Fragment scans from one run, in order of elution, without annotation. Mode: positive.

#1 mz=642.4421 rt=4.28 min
119.0854(9) 211.2048(15) 357.2671(44) 369.2231(8) 453.3550(7) 473.3240(20) 491.3396(59) 607.5153(6) 625.4064(85) 642.4378(100)

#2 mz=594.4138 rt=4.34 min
119.0849(30) 279.2352(6) 405.3645(5) 443.3128(11) 541.4637(31) 559.4765(31) 577.3933(100) 577.4767(9) 577.4980(11) 594.4138(84)

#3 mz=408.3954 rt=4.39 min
57.0722(2) 71.0865(3) 113.1321(4) 121.0279(2) 149.0226(100) 167.0331(15) 261.1484(4) 279.1591(12) 391.2828(74) 408.3922(3)

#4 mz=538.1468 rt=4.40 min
207.0317(37) 223.0630(92) 281.0509(100) 297.0817(18) 299.0620(20) 415.0349(6) 431.0725(3) 503.1045(11) 521.1196(47) 538.1443(63)

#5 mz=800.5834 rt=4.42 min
184.0725(17) 391.2846(2) 392.2884(4) 393.2894(2) 782.5701(100)

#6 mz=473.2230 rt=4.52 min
147.0199(11) 147.1162(4) 159.0203(2) 165.0303(5) 210.9916(3) 229.0020(4) 305.0333(5) 361.0961(12) 417.1591(100) 473.2220(50)

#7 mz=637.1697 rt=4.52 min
164.9598(3) 328.9767(4) 417.0994(3) 479.0970(6) 525.1734(5) 581.1075(72) 581.1494(11) 581.2569(8) 620.2983(16) 637.1682(100)

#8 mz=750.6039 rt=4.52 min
125.1080(1) 129.1076(2) 163.0744(1) 184.0697(3) 301.1260(1) 301.1469(2) 360.3338(4) 413.2680(100)

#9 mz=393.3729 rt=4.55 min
109.1013(26) 149.0238(100) 150.0269(84) 151.0276(55) 167.0334(13) 168.0359(11) 169.0403(10) 280.1637(11) 281.1632(12) 393.3738(49)

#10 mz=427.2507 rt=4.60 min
88.1156(9) 164.9827(12) 165.0929(6) 179.0005(22) 247.0657(9) 261.0667(9) 344.9807(6) 383.1747(6) 409.3413(7) 427.2541(100)

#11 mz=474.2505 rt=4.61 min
147.0199(9) 165.0309(3) 210.9930(3) 229.0023(3) 305.0352(2) 306.0370(3) 361.0970(4) 362.0977(8) 417.1597(24) 418.1634(100)

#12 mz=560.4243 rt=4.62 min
88.1127(23) 101.0655(1) 143.1025(1) 417.1700(3) 490.4096(1) 525.4070(1) 542.4570(1) 543.0488(1) 558.6577(3) 560.4196(100)

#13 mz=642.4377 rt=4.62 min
119.0851(11) 385.2935(15) 487.3522(10) 505.3530(26) 512.1902(6) 513.1983(11) 569.2621(10) 625.3224(85) 625.4033(100) 642.4372(58)

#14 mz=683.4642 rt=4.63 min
455.1232(4) 510.1852(8) 511.1892(18) 566.2504(5) 567.2529(14) 621.3067(4) 622.3155(16) 623.3178(100) 643.2957(4) 683.4726(23)

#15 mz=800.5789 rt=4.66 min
184.0728(21) 185.0760(1) 782.5690(100) 800.5802(76)

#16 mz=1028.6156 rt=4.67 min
335.1747(1) 391.2843(2) 509.1897(4) 565.2513(7) 621.3115(100) 638.3399(42) 1028.6176(21)

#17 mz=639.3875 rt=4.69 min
335.1774(8) 336.1809(10) 453.1233(8) 454.1266(10) 509.1847(17) 510.1880(25) 565.2479(11) 566.2504(36) 621.3105(7) 622.3123(100)

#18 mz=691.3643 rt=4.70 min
71.0623(16) 184.0743(4) 301.1291(1) 413.2580(1) 413.2831(1) 640.7798(1) 656.1229(1) 661.3998(2) 691.3647(100)

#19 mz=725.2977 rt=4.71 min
102.1283(4) 103.1308(1) 184.0733(1) 622.3149(4) 623.3193(7) 624.3218(15) 643.2886(100) 683.2354(1) 684.2375(12) 725.2941(51)

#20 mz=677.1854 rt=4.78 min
59.0626(8) 184.0742(25) 579.5157(6) 579.5386(22) 617.1627(24) 617.1868(100) 617.3696(4) 643.3038(4) 660.3223(20) 660.3453(5)

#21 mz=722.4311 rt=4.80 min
101.1064(1) 102.1277(15) 509.1820(1) 621.3120(13) 722.4322(100)

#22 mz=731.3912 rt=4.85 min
111.0924(37) 184.0750(4) 413.2665(2) 414.3119(4) 453.3294(3) 643.2957(2) 671.4273(2) 714.5459(2) 714.5835(4) 731.3990(100)

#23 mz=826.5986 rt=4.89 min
184.0727(20) 185.0715(2) 186.0732(1) 391.2882(3) 419.3114(3) 808.5790(100) 826.5897(98)

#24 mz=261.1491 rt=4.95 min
54.9855(10) 98.9739(100) 109.0632(3) 140.0040(6) 140.9985(16) 141.0092(12) 158.9955(21) 159.0317(39) 159.9981(4) 160.0395(23)

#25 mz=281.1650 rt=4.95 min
121.0273(3) 122.0314(3) 123.0337(4) 149.0231(56) 150.0258(78) 151.0278(100) 205.0832(4) 206.0882(9) 207.0915(20) 281.1670(24)

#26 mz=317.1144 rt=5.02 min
88.1124(2) 98.9751(1) 230.1596(1) 256.9649(15) 258.1548(1) 282.2473(2) 299.1663(1) 300.1568(1) 300.2678(1) 317.1146(100)

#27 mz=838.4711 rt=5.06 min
184.0699(10) 655.4911(16) 697.5137(22) 779.4964(12) 780.5627(13) 820.5684(10) 820.5883(12) 820.6197(14) 821.5746(7) 838.4821(100)

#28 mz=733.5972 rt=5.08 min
184.0731(22) 657.5337(1) 675.5453(100) 733.5925(22)

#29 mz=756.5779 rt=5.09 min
184.0734(16) 189.1708(9) 285.2502(11) 545.5101(95) 597.4935(10) 639.4488(20) 639.4717(25) 697.5150(23) 697.5342(16) 698.5328(100)

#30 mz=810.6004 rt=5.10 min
184.0730(18) 550.4932(1) 638.4550(1) 697.5372(3) 750.4700(3) 750.4935(1) 751.4501(1) 752.5219(68) 792.5914(30) 810.5906(100)

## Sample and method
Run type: pooled QC
Method: reversed-phase LC-MS QTOF positive mode
Data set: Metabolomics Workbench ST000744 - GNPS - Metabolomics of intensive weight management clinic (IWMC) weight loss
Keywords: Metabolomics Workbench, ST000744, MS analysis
